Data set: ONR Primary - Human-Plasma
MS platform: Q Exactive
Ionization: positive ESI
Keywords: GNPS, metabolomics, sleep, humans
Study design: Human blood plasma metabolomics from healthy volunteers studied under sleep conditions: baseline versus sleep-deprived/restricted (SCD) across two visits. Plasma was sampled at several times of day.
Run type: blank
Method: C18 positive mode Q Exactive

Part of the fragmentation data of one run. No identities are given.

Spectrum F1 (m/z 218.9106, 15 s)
56.9653: 133
74.9310: 33
84.9597: 86
88.9523: 28
100.9911: 26
131.0016: 263
149.0121: 999
150.0152: 33
153.9368: 52
167.0226: 310
177.0072: 441
178.0111: 32
180.9317: 45
195.0172: 52

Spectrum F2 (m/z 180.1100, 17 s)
56.9652: 803
60.0812: 479
84.9597: 79
96.9951: 999
97.9913: 383
98.9750: 151
116.0019: 546
116.9718: 968
116.9857: 201
134.0122: 619
134.9966: 163
139.9878: 278
148.9623: 90
153.0049: 229

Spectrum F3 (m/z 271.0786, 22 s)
84.9599: 130
85.0718: 59
86.0667: 66
96.8974: 60
96.9935: 57
161.1736: 59
174.9007: 69
192.9101: 137
248.9010: 93
266.9106: 76
271.0788: 999

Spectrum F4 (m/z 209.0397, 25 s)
84.9597: 847
102.9703: 75
143.9966: 293
209.0395: 999

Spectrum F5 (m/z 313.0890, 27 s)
73.1012: 60
122.0337: 56
136.9211: 67
192.9103: 155
248.8994: 260
266.9108: 125
284.0118: 74
313.0881: 999

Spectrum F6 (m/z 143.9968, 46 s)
56.9652: 25
84.9597: 999
97.0076: 140
102.9702: 274
120.0235: 324
120.9806: 131
122.0191: 367

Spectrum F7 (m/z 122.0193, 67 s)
56.9652: 11
62.9293: 17
78.9971: 28
79.0546: 15
84.9598: 81
97.0076: 274
99.0033: 20
100.0239: 13
116.9660: 16
122.0192: 999

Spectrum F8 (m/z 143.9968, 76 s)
56.9654: 24
84.9598: 999
97.0076: 138
102.9702: 239
120.0236: 331
120.9808: 111
121.9662: 25
122.0192: 309

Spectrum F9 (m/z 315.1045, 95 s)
59.0682: 35
94.0945: 43
135.1065: 44
216.1230: 184
315.1049: 999

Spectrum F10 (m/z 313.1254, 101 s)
174.9017: 69
192.9095: 139
220.9065: 59
248.8999: 139
266.9099: 122
270.2350: 62
300.1653: 64
313.1249: 999

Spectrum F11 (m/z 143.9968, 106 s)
84.9597: 999
97.0076: 140
102.0126: 30
102.9702: 243
120.0235: 349
120.9809: 122
122.0192: 341

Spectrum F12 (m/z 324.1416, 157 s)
64.8939: 53
72.9924: 59
137.9850: 70
324.1425: 999

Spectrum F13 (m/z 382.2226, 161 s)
56.9062: 51
69.0034: 65
80.9480: 121
116.1222: 60
218.1538: 748
357.0042: 66
377.6529: 76
382.2214: 999

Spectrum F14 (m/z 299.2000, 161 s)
58.8998: 68
69.0451: 999
267.1697: 308

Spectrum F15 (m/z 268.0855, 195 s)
116.8867: 56
121.0969: 55
189.0433: 74
199.7653: 57
227.0597: 456
245.0697: 999
263.0797: 666

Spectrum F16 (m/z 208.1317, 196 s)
84.9598: 999
102.9702: 229
120.9810: 100
125.9862: 101
143.9970: 265
149.0597: 53
162.0073: 43
208.1315: 72

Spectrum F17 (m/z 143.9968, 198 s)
60.9581: 50
78.9973: 23
84.9598: 999
88.0232: 23
97.0076: 210
102.9701: 222
120.0235: 481
120.9809: 113
121.9658: 77
122.0192: 701

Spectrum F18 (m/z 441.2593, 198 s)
69.0450: 999
77.9633: 48
80.9480: 75
117.0560: 55
118.8774: 65
227.8949: 59
337.2437: 65
409.2355: 110
441.2612: 777

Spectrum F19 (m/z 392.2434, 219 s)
80.9977: 44
91.0220: 42
246.1850: 298
264.1954: 66
392.2440: 999

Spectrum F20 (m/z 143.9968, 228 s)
56.9651: 20
60.9580: 68
78.9969: 20
79.0180: 57
84.9597: 999
88.0231: 47
97.0077: 157
102.9702: 256
120.0235: 434
120.9808: 115
121.9659: 67
122.0191: 839
134.0120: 24
143.9971: 22

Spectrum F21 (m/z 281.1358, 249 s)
53.0554: 38
82.9448: 101
100.9425: 39
281.1354: 999

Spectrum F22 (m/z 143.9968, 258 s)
56.9652: 28
60.9580: 64
79.0180: 225
84.9597: 999
88.0232: 157
97.0077: 195
102.9701: 278
120.0235: 449
120.9804: 128
121.9663: 105
122.0191: 893
134.0118: 27

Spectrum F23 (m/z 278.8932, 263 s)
53.0217: 44
80.9479: 999
90.9765: 122

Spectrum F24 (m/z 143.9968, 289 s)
56.9653: 40
60.9580: 132
62.9294: 212
79.0180: 352
84.9598: 999
88.0231: 357
97.0077: 246
102.9701: 269
103.9556: 84
120.0235: 363
120.9649: 39
120.9807: 81
121.9661: 981
122.0191: 919

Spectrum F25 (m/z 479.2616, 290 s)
91.9132: 77
102.8909: 52
118.0874: 48
140.1513: 49
316.2624: 111
479.2610: 999

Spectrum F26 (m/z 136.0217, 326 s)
79.0542: 22
83.9806: 22
86.0865: 26
87.9900: 25
91.0543: 28
93.0699: 32
107.0857: 49
109.0762: 44
111.9685: 41
136.0216: 999

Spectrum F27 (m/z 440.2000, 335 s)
79.9998: 65
80.9480: 90
185.1524: 110
190.7788: 73
191.8508: 78
275.1996: 115
277.2131: 87
440.2021: 999

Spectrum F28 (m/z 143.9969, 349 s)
56.9653: 145
60.9581: 109
62.9294: 205
70.0130: 104
79.0181: 640
84.9598: 544
88.0232: 543
97.0075: 127
102.9702: 162
103.9554: 94
120.0237: 163
120.9808: 96
121.9661: 999
122.0192: 553

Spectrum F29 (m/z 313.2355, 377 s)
84.9596: 72
118.9938: 46
165.2028: 43
192.9107: 212
210.9212: 54
225.2766: 48
226.7785: 49
248.8998: 320
266.9101: 85
313.2348: 999

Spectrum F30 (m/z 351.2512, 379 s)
66.0106: 108
81.0701: 79
91.9409: 66
107.0852: 78
199.9290: 76
333.2773: 108
351.2508: 999

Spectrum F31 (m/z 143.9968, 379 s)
56.9652: 162
60.9581: 51
62.9294: 169
70.0129: 55
79.0180: 979
84.9598: 578
88.0232: 676
102.9703: 161
103.9554: 65
120.0233: 64
120.9654: 96
120.9806: 47
121.9662: 999
122.0192: 376

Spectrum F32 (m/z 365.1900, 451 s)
55.9677: 46
138.9287: 68
178.0166: 66
178.2208: 55
281.1196: 271
283.1349: 119
299.1302: 131
301.1451: 999
319.1559: 980
337.1664: 113

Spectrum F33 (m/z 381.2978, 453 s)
129.0477: 844
145.0430: 999
157.9961: 403
169.0640: 467

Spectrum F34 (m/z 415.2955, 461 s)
80.9479: 30
119.0856: 87
376.3185: 999
377.3220: 570
378.3241: 181

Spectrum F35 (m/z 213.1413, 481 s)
88.0757: 24
90.9033: 118
131.9298: 378
148.9435: 22
149.9404: 999
167.9508: 67
172.9563: 60

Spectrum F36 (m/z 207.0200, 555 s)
115.9640: 999
116.9717: 53
124.0868: 23
133.9745: 386
148.0867: 23
156.9903: 24
165.1134: 96
165.9908: 45
166.0974: 23
184.0017: 124

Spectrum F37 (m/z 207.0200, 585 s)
115.9640: 999
116.9723: 50
133.9745: 388
156.9904: 52
165.9908: 65
184.0013: 114

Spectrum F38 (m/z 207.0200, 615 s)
115.9640: 999
116.9721: 69
133.9746: 355
156.9908: 34
165.9910: 63
184.0013: 122

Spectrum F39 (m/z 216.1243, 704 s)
133.9296: 21
134.0712: 225
147.0792: 25
147.0910: 28
148.0867: 115
149.0813: 26
151.9399: 111
174.0773: 25
174.1023: 76
175.0977: 127
176.0812: 34
196.9255: 22
200.0816: 28
216.1259: 999

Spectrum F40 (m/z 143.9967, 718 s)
56.9652: 88
60.9581: 77
62.9294: 196
79.0180: 482
84.9598: 594
88.0231: 304
97.0077: 54
102.9702: 147
103.9554: 109
120.0236: 69
120.9648: 241
120.9800: 67
121.9661: 999
122.0191: 213

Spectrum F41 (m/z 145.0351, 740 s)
62.9294: 58
84.9597: 226
97.0075: 104
102.9702: 69
120.9806: 25
121.9661: 317
122.0191: 999
126.9551: 33
